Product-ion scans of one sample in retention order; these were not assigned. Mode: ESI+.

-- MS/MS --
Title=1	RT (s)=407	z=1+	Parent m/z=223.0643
m/e | int
223.065 | 999
209.013 | 192
205.062 | 113
199.997 | 244
177.055 | 111
176.981 | 211
174.842 | 75
158.972 | 181
149.024 | 445
140.962 | 193
112.967 | 152

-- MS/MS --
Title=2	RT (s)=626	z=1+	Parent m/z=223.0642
m/e | int
223.064 | 736
205.063 | 251
199.997 | 291
182.873 | 136
176.980 | 295
158.973 | 376
149.024 | 999
140.962 | 962
112.967 | 393

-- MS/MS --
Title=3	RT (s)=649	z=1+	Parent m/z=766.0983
m/e | int
199.016 | 49
185.018 | 344
183.021 | 999
167.008 | 137
165.011 | 419
143.008 | 314
141.010 | 963
138.994 | 65

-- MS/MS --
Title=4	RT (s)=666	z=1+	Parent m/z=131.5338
m/e | int
116.972 | 43
115.964 | 417
113.964 | 120
111.021 | 118
97.010 | 352
88.005 | 999
87.004 | 91
78.999 | 49

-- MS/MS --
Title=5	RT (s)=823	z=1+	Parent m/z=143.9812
m/e | int
120.965 | 305
102.954 | 86
91.028 | 102
88.023 | 262
82.023 | 45
80.016 | 68
79.018 | 999
70.013 | 419
61.928 | 40
61.008 | 46
56.965 | 122

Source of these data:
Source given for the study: AH 48
Instrument: Q Exactive
Data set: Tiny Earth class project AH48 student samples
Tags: Tiny Earth, AH 48, student experiment
MassIVE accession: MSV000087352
